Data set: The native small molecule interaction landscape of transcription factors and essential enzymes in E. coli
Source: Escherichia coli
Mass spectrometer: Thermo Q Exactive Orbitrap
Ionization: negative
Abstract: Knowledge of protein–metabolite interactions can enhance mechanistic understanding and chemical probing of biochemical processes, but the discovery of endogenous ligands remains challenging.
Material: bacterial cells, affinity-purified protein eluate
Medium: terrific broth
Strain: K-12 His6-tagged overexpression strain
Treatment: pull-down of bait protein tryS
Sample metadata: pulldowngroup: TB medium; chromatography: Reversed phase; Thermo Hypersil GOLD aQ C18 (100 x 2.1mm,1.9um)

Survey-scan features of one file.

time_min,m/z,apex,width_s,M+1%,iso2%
2.07,297.959,1.1e4,14,-,-
2.09,750.708,2.2e4,31,-,-
2.14,270.889,1.7e4,28,-,-
2.14,872.647,1.2e4,9,-,-
2.14,156.943,1.1e4,6,-,-
2.16,180.066,1.1e4,5,-,-
2.18,269.176,1.5e4,54,-,-
2.20,189.127,1.6e4,131,-,-
2.20,239.201,1.3e4,13,-,-
2.22,141.029,1.5e4,46,-,-
2.22,255.160,1.4e4,47,-,-
2.22,242.212,1.2e4,13,-,-
2.24,162.076,2.7e4,307,-,-
2.24,200.894,2.2e4,68,-,-
2.24,186.157,1.2e4,17,-,-
2.24,214.942,1.1e4,10,-,-
2.24,134.045,1.1e4,17,-,-
2.24,311.222,1.1e4,14,-,-
2.24,119.049,9.8e3,22,-,-
2.26,223.118,1.3e4,27,-,-
2.26,255.087,1.1e4,6,-,-
2.29,193.923,1.5e4,54,-,-
2.33,240.887,3.7e4,84,-,-
2.33,214.908,2.9e4,81,-,-
2.33,281.878,2.8e4,90,-,-
2.33,280.880,2.4e4,114,-,-
2.33,130.925,2.2e4,82,-,-
2.35,125.899,1.6e4,22,-,-
2.35,149.933,1.4e4,55,-,-
2.37,215.905,3.5e4,84,-,-
2.37,306.859,2.4e4,96,-,-
2.37,192.925,1.9e4,69,-,-
2.37,321.870,1.6e4,80,-,-
2.37,309.170,1.4e4,10,-,-
2.37,142.899,1.3e4,15,-,-
2.37,186.121,1.0e4,8,-,-
2.37,1281.973,9.4e3,9,-,-
2.39,168.102,1.2e4,24,-,-
2.39,282.875,1.2e4,12,-,-
2.41,355.340,1.4e4,72,-,-
2.41,186.040,1.3e4,12,-,-
2.41,235.953,1.2e4,10,-,-
2.43,242.883,1.9e4,41,-,-
2.43,285.271,1.2e4,6,-,-
2.46,134.922,1.4e4,50,-,-
2.46,216.903,1.4e4,12,-,-
2.46,236.173,1.1e4,19,-,-
2.46,297.134,1.1e4,41,-,-
2.48,281.160,1.7e4,108,-,-
2.48,170.118,1.1e4,10,-,-
2.50,107.049,1.2e4,10,-,-
2.50,121.069,1.1e4,26,-,-
2.52,125.899,1.8e4,14,-,-
2.52,297.959,1.3e4,14,-,-
2.52,144.054,1.2e4,18,-,-
2.52,179.107,1.2e4,17,-,-
2.52,356.000,1.2e4,6,-,-
2.52,131.045,1.0e4,19,-,-
2.56,191.070,1.2e4,45,-,-
2.58,402.006,1.2e4,6,-,-
2.61,178.071,5.0e4,86,-,-
2.61,182.045,9.4e3,5,-,-
2.63,149.080,1.4e4,44,-,-
2.63,370.872,1.3e4,6,-,-
2.63,149.096,1.2e4,33,-,-
2.65,298.246,1.2e4,14,-,-
2.65,116.024,1.1e4,40,-,-
2.67,215.009,1.5e4,46,-,-
2.67,109.941,1.1e4,21,-,-
2.69,313.165,1.1e4,14,-,-
2.69,197.987,1.0e4,8,-,-
2.71,242.883,1.2e4,18,-,-
2.71,186.157,1.1e4,12,-,-
2.71,356.000,9.5e3,12,-,-
2.73,134.044,1.5e4,24,-,-
2.78,558.780,1.3e4,21,-,-
2.78,158.992,1.2e4,10,-,-
2.78,132.065,1.2e4,18,-,-
2.78,179.107,1.1e4,9,-,-
2.80,118.050,2.9e4,96,-,-
2.80,484.828,1.0e4,10,-,-
2.82,211.170,1.4e4,79,-,-
2.84,223.097,1.6e4,112,-,-
2.84,119.049,1.1e4,6,-,-
2.86,125.899,2.2e4,19,-,-
2.86,452.817,1.5e4,55,-,-
2.86,186.121,1.4e4,19,-,-
2.86,214.189,1.1e4,22,-,-
2.86,234.932,1.0e4,14,-,-
2.88,285.271,1.5e4,17,-,-
2.88,107.049,1.3e4,15,-,-
2.88,221.118,1.2e4,9,-,-
2.88,263.113,1.2e4,9,-,-
2.91,286.002,1.7e4,24,-,-
2.91,172.974,1.6e4,22,-,-
2.91,204.087,1.3e4,36,-,-
2.91,145.013,1.3e4,15,-,-
2.91,193.107,1.0e4,22,-,-
2.93,239.201,1.3e4,9,-,-
2.93,264.908,1.3e4,26,-,-
2.95,167.107,1.5e4,97,-,-
2.95,123.027,1.2e4,17,-,-
2.99,224.077,3.3e4,67,-,-
2.99,283.155,1.5e4,103,-,-
2.99,132.065,1.4e4,49,-,-
3.03,270.812,6.2e4,260,-,-
3.03,125.899,4.8e4,10,-,-
3.03,161.063,1.2e4,9,-,-
3.05,157.032,3.0e4,30,-,-
3.05,269.078,2.4e4,28,-,-
3.05,215.055,1.8e4,73,-,-
3.05,247.170,1.4e4,65,-,-
3.05,141.029,1.4e4,10,-,-
3.05,402.006,1.1e4,19,-,-
3.05,165.003,1.1e4,13,-,-
3.05,191.070,1.1e4,15,-,-
3.05,320.872,1.0e4,13,-,-
3.08,186.157,1.2e4,10,-,-
3.08,159.084,1.1e4,10,-,-
3.10,128.070,2.4e4,273,-,-
3.10,309.170,1.2e4,26,-,-
3.10,144.029,1.0e4,10,-,-
3.12,201.149,1.5e4,74,-,-
3.12,123.055,1.5e4,18,-,-
3.12,107.016,1.4e4,64,-,-
3.12,144.990,1.4e4,23,-,-
3.12,132.995,1.2e4,53,-,-
3.14,258.134,1.5e4,18,-,-
3.14,300.018,1.3e4,22,-,-
3.14,249.097,1.2e4,17,-,-
3.16,240.124,1.6e4,15,-,-
3.16,286.002,1.4e4,35,-,-
3.16,456.803,1.3e4,15,-,-
3.16,169.069,1.3e4,22,-,-
3.18,133.065,1.5e4,87,-,-
3.18,311.222,1.1e4,13,-,-
3.21,270.215,1.6e4,124,-,-
3.21,152.985,1.4e4,23,-,-
3.23,125.899,4.6e4,12,-,-
3.23,121.069,1.2e4,31,-,-
3.25,247.082,1.5e4,44,-,-
3.25,281.139,1.4e4,12,-,-
3.27,226.108,1.3e4,28,-,-
3.27,314.033,1.2e4,10,-,-
3.29,227.986,1.6e4,27,-,-
3.29,131.045,1.2e4,14,-,-
3.31,158.992,1.9e4,65,-,-
3.31,261.098,1.7e4,33,-,-
3.31,1381.969,1.6e4,73,-,-
3.31,216.095,1.3e4,10,-,-
3.38,301.165,1.3e4,10,-,-
3.40,233.190,1.6e4,123,-,-
3.40,141.029,1.4e4,27,-,-
3.42,144.990,1.3e4,9,-,-
3.44,125.899,7.9e4,22,-,-
3.44,230.103,6.2e4,18,-,-
3.44,188.092,3.4e4,28,-,-
3.44,235.118,2.5e4,178,-,-
3.44,150.956,1.9e4,51,-,-
3.44,259.082,1.8e4,35,-,-
3.44,313.931,1.7e4,23,-,-
3.44,231.123,1.4e4,29,-,-
3.44,148.039,1.3e4,15,-,-
3.46,152.070,2.1e4,158,-,-
3.46,226.072,1.7e4,62,-,-
3.46,222.040,1.6e4,12,-,-
3.46,285.098,1.5e4,18,-,-
3.46,134.046,1.4e4,13,-,-
3.46,508.848,1.3e4,9,-,-
3.46,313.165,1.2e4,23,-,-
3.48,152.985,1.7e4,19,-,-
3.50,152.107,3.2e4,15,-,-
3.50,196.061,1.9e4,56,-,-
3.50,269.078,1.4e4,10,-,-
3.50,215.009,1.4e4,9,-,-
3.50,264.908,1.3e4,12,-,-
3.53,303.145,2.3e4,146,-,-
3.53,350.839,1.3e4,12,-,-
3.55,330.308,1.6e4,104,-,-
3.55,118.997,1.3e4,9,-,-
3.57,305.124,2.0e4,51,-,-
3.59,118.903,1.7e4,22,-,-
3.61,186.084,1.6e4,69,-,-
3.61,224.092,1.2e4,8,-,-
3.61,251.128,1.2e4,6,-,-
3.63,331.283,3.2e4,314,-,-
3.63,256.082,2.4e4,17,-,-
3.63,187.115,1.7e4,143,-,-
3.67,250.144,1.7e4,122,-,-
3.67,319.139,1.7e4,41,-,-
3.67,277.165,1.6e4,8,-,-
3.67,137.096,1.6e4,119,-,-
3.67,147.047,1.2e4,17,-,-
3.70,291.145,4.9e4,28,-,-
3.70,242.103,1.8e4,90,-,-
3.70,309.171,1.2e4,10,-,-
3.72,328.049,1.9e4,6,-,-
3.72,209.118,1.5e4,122,-,-
3.74,293.124,3.2e4,17,-,-
3.76,167.034,4.9e4,17,-,-
